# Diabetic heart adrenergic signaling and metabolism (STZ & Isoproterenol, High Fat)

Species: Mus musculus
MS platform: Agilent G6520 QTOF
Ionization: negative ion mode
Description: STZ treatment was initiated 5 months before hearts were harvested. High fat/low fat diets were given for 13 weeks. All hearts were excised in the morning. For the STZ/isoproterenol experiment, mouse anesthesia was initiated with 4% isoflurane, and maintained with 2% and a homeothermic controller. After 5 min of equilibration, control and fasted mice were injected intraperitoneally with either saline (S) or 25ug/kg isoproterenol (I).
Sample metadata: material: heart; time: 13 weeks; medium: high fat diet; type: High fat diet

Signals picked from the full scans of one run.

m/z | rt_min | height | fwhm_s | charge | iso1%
913.506 | 8.94 | 1.6e3 | 61 | - | -
142.040 | 8.94 | 1.0e3 | 10 | - | -
363.061 | 8.96 | 1.1e3 | 13 | - | -
148.036 | 8.96 | 1.0e3 | 11 | - | -
265.033 | 8.98 | 2.2e3 | 17 | - | -
834.492 | 8.98 | 2.0e3 | 37 | 1 | 35
397.998 | 8.99 | 1.8e3 | 48 | - | -
960.572 | 8.99 | 1.3e3 | 58 | - | -
1047.010 | 8.99 | 1.2e3 | 9 | - | -
177.030 | 9.01 | 9.4e2 | 13 | - | -
749.496 | 9.03 | 3.2e3 | 32 | 1 | 27
173.107 | 9.03 | 1.5e3 | 12 | - | -
815.996 | 9.04 | 3.2e3 | 10 | - | -
1190.030 | 9.04 | 3.2e3 | 13 | 1 | 40
670.001 | 9.04 | 1.9e3 | 17 | - | -
1086.999 | 9.06 | 4.8e3 | 12 | 1 | 30
833.489 | 9.06 | 3.5e3 | 72 | - | -
205.999 | 9.06 | 3.3e3 | 46 | - | -
554.118 | 9.06 | 1.6e3 | 63 | - | -
669.006 | 9.06 | 1.5e3 | 17 | - | -
830.968 | 9.06 | 1.0e3 | 15 | - | -
546.989 | 9.06 | 9.7e2 | 13 | - | -
860.505 | 9.08 | 3.7e3 | 35 | 1 | 35
942.005 | 9.08 | 2.8e3 | 12 | - | -
292.971 | 9.08 | 2.0e3 | 17 | - | -
885.514 | 9.08 | 9.2e2 | 30 | - | -
961.988 | 9.09 | 4.9e3 | 12 | 1 | 27
163.989 | 9.09 | 4.9e3 | 21 | - | -
1108.985 | 9.09 | 3.1e3 | 11 | 1 | 34
457.973 | 9.09 | 2.1e3 | 13 | - | -
558.966 | 9.09 | 2.0e3 | 19 | - | -
145.980 | 9.09 | 1.7e3 | 25 | - | -
117.049 | 9.09 | 1.1e3 | 16 | - | -
776.516 | 9.09 | 1.1e3 | 40 | - | -
852.950 | 9.09 | 1.0e3 | 9 | - | -
983.966 | 9.11 | 4.7e3 | 13 | 1 | 25
1108.979 | 9.11 | 3.2e3 | 10 | 1 | 33
572.458 | 9.11 | 1.8e3 | 29 | 1 | 37
580.947 | 9.11 | 1.7e3 | 15 | 1 | 24
433.956 | 9.11 | 1.5e3 | 15 | - | -
1132.957 | 9.11 | 1.1e3 | 9 | - | -
690.984 | 9.11 | 1.0e3 | 11 | - | -
285.086 | 9.11 | 8.7e2 | 12 | - | -
1005.952 | 9.13 | 3.4e3 | 9 | 1 | 28
1130.963 | 9.13 | 2.6e3 | 8 | - | -
608.009 | 9.13 | 1.2e3 | 6 | - | -
151.992 | 9.14 | 4.0e3 | 13 | - | -
1152.944 | 9.14 | 1.8e3 | 9 | 1 | 34
197.018 | 9.14 | 1.1e3 | 14 | - | -
170.071 | 9.14 | 8.9e2 | 11 | - | -
622.931 | 9.16 | 4.0e3 | 11 | 1 | 23
769.924 | 9.16 | 2.7e3 | 8 | - | -
880.013 | 9.16 | 2.0e3 | 9 | 1 | 37
310.981 | 9.16 | 2.0e3 | 17 | - | -
916.917 | 9.16 | 1.9e3 | 8 | - | -
1104.558 | 9.16 | 1.6e3 | 17 | 1 | 62
376.950 | 9.16 | 1.3e3 | 14 | - | -
901.065 | 9.16 | 1.2e3 | 11 | - | -
727.943 | 9.16 | 1.2e3 | 12 | - | -
918.916 | 9.16 | 1.2e3 | 7 | - | -
1063.912 | 9.16 | 1.2e3 | 7 | - | -
615.051 | 9.16 | 9.7e2 | 15 | - | -
1027.005 | 9.16 | 9.4e2 | 9 | - | -
328.947 | 9.18 | 4.8e3 | 16 | - | -
733.019 | 9.18 | 3.9e3 | 11 | 1 | 28
754.073 | 9.18 | 2.8e3 | 12 | - | -
629.063 | 9.18 | 1.6e3 | 13 | - | -
771.922 | 9.18 | 1.4e3 | 10 | - | -
682.884 | 9.18 | 1.3e3 | 8 | - | -
562.493 | 9.18 | 1.3e3 | 13 | - | -
308.020 | 9.18 | 1.2e3 | 10 | - | -
158.073 | 9.18 | 8.7e2 | 6 | - | -
643.985 | 9.19 | 4.0e3 | 12 | - | -
937.971 | 9.19 | 1.8e3 | 14 | - | -
468.064 | 9.19 | 1.8e3 | 14 | - | -
533.895 | 9.19 | 1.6e3 | 13 | - | -
922.125 | 9.19 | 1.4e3 | 17 | - | -
574.465 | 9.19 | 1.1e3 | 34 | - | -
518.975 | 9.19 | 1.0e3 | 8 | - | -
461.017 | 9.21 | 3.5e3 | 15 | - | -
321.069 | 9.21 | 3.2e3 | 21 | - | -
477.937 | 9.21 | 3.1e3 | 14 | - | -
330.947 | 9.21 | 2.7e3 | 18 | - | -
790.977 | 9.21 | 2.5e3 | 10 | 1 | 26
812.031 | 9.21 | 2.1e3 | 12 | 1 | 36
286.088 | 9.21 | 1.6e3 | 21 | - | -
386.904 | 9.21 | 1.4e3 | 18 | - | -
489.116 | 9.21 | 1.4e3 | 17 | - | -
535.892 | 9.21 | 1.3e3 | 12 | - | -
132.076 | 9.21 | 1.2e3 | 29 | - | -
680.889 | 9.21 | 1.0e3 | 10 | - | -
609.079 | 9.21 | 1.0e3 | 14 | - | -
909.480 | 9.21 | 8.9e2 | 21 | - | -
850.933 | 9.21 | 8.8e2 | 9 | - | -
443.116 | 9.21 | 8.7e2 | 4 | - | -
599.476 | 9.23 | 2.7e3 | 57 | - | -
608.074 | 9.23 | 1.3e3 | 10 | - | -
848.939 | 9.23 | 1.1e3 | 9 | - | -
498.004 | 9.23 | 9.9e2 | 11 | - | -
180.008 | 9.23 | 8.6e2 | 11 | - | -
